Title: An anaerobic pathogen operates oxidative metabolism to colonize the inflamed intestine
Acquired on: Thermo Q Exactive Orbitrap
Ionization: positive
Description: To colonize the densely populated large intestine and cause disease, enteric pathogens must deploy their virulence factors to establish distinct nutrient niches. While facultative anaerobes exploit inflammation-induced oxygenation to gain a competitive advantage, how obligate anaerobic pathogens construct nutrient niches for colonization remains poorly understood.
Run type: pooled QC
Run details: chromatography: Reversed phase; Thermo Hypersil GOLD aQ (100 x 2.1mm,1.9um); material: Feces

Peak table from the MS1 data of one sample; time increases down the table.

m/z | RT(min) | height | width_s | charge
362.1558 | 4.81 | 2.5e6 | 8 | 1
261.1446 | 4.81 | 2.2e6 | 6 | -
384.7161 | 4.81 | 6.1e5 | 6 | 2
389.2031 | 4.81 | 5.4e5 | 4 | 1
338.1346 | 4.84 | 1.2e6 | 6 | -
332.1817 | 4.84 | 1.1e6 | 6 | -
304.1757 | 4.84 | 8.9e5 | 6 | -
332.2180 | 4.84 | 3.4e5 | 6 | -
267.1341 | 4.87 | 9.8e5 | 6 | -
366.1660 | 4.87 | 6.8e5 | 6 | -
410.1560 | 4.89 | 1.3e6 | 4 | 1
302.2075 | 4.89 | 3.7e5 | 8 | -
192.0691 | 4.91 | 1.8e6 | 6 | -
281.1133 | 4.91 | 1.4e6 | 6 | -
305.1708 | 4.91 | 1.1e6 | 9 | 1
240.1232 | 4.91 | 5.2e5 | 6 | -
325.1505 | 4.91 | 4.8e5 | 6 | -
144.0657 | 4.91 | 4.6e5 | 6 | -
348.1767 | 4.91 | 3.8e5 | 6 | -
245.0480 | 4.94 | 1.3e6 | 6 | -
183.0654 | 4.94 | 4.7e5 | 6 | -
165.0548 | 4.94 | 4.6e5 | 6 | -
384.1766 | 4.97 | 2.5e6 | 5 | -
248.0919 | 4.97 | 1.9e6 | 6 | 1
332.1817 | 4.97 | 9.1e5 | 6 | -
295.1653 | 4.99 | 1.3e6 | 6 | -
274.1762 | 4.99 | 5.5e5 | 6 | -
403.2191 | 4.99 | 5.2e5 | 5 | -
466.2302 | 4.99 | 4.5e5 | 6 | 1
218.1394 | 4.99 | 4.1e5 | 5 | -
296.1605 | 4.99 | 4.1e5 | 8 | -
291.1553 | 4.99 | 3.8e5 | 6 | -
399.2605 | 4.99 | 3.5e5 | 5 | -
295.1291 | 5.02 | 1.3e6 | 5 | -
295.1402 | 5.02 | 8.5e5 | 5 | -
245.1609 | 5.02 | 7.2e5 | 5 | -
362.1922 | 5.02 | 4.9e5 | 6 | -
567.7801 | 5.04 | 1.1e6 | 6 | 2
378.8556 | 5.04 | 8.1e5 | 5 | 3
396.1767 | 5.04 | 5.2e5 | 5 | -
277.1184 | 5.04 | 4.4e5 | 6 | 1
118.0862 | 5.07 | 1.7e6 | 8 | -
375.1874 | 5.07 | 5.9e5 | 6 | 1
461.2398 | 5.07 | 5.3e5 | 5 | -
190.0500 | 5.09 | 9.7e5 | 5 | -
314.2074 | 5.09 | 9.0e5 | 6 | -
483.2449 | 5.09 | 8.8e5 | 5 | -
709.3519 | 5.09 | 6.1e5 | 6 | 1
300.1918 | 5.09 | 4.5e5 | 6 | -
391.2191 | 5.09 | 3.7e5 | 9 | -
353.1345 | 5.09 | 3.4e5 | 9 | -
362.2073 | 5.12 | 9.9e5 | 5 | -
376.1714 | 5.12 | 8.2e5 | 6 | -
376.1504 | 5.12 | 5.8e5 | 5 | -
357.2109 | 5.12 | 4.4e5 | 6 | -
454.2392 | 5.12 | 4.2e5 | 8 | -
344.1453 | 5.14 | 1.9e6 | 6 | -
308.5273 | 5.14 | 1.9e6 | 5 | -
229.1185 | 5.14 | 1.9e6 | 6 | -
336.6711 | 5.14 | 1.4e6 | 6 | 2
425.1918 | 5.14 | 1.1e6 | 6 | 1
378.2480 | 5.14 | 8.8e5 | 6 | -
234.1338 | 5.14 | 7.5e5 | 5 | -
288.1918 | 5.14 | 5.8e5 | 5 | -
268.1180 | 5.14 | 5.1e5 | 6 | -
252.5012 | 5.14 | 4.6e5 | 5 | -
672.3354 | 5.14 | 4.4e5 | 5 | -
786.1644 | 5.14 | 3.8e5 | 5 | -
330.2023 | 5.14 | 3.4e5 | 6 | -
250.0746 | 5.17 | 3.8e5 | 6 | -
207.1018 | 5.20 | 2.9e6 | 4 | -
346.6901 | 5.20 | 2.8e6 | 4 | 2
235.6707 | 5.20 | 2.3e6 | 6 | -
470.3340 | 5.20 | 1.5e6 | 6 | -
332.1817 | 5.20 | 1.1e6 | 6 | 1
304.1504 | 5.20 | 1.0e6 | 9 | -
509.1882 | 5.20 | 6.7e5 | 6 | 1
265.1048 | 5.20 | 6.2e5 | 4 | -
382.1610 | 5.20 | 6.1e5 | 6 | -
373.2446 | 5.20 | 5.0e5 | 5 | -
288.1808 | 5.20 | 4.5e5 | 4 | -
369.1769 | 5.20 | 3.6e5 | 7 | -
390.1873 | 5.22 | 5.3e5 | 6 | -
210.1127 | 5.24 | 8.5e5 | 6 | -
155.1544 | 5.24 | 6.6e5 | 7 | -
435.2401 | 5.27 | 1.1e6 | 6 | 2
624.2150 | 5.27 | 1.0e6 | 6 | 1
395.1924 | 5.27 | 4.4e5 | 9 | -
302.2076 | 5.27 | 4.4e5 | 4 | -
258.0796 | 5.27 | 3.5e5 | 4 | -
307.2017 | 5.27 | 3.4e5 | 9 | -
281.1497 | 5.29 | 2.2e6 | 6 | -
462.2335 | 5.29 | 1.2e6 | 4 | 1
362.1922 | 5.29 | 8.8e5 | 6 | -
265.1437 | 5.29 | 7.6e5 | 4 | -
447.7502 | 5.29 | 4.5e5 | 6 | 2
230.6604 | 5.29 | 4.0e5 | 4 | -
280.1945 | 5.29 | 3.6e5 | 8 | -
396.1403 | 5.32 | 1.2e6 | 6 | -
513.3076 | 5.32 | 5.9e5 | 6 | -
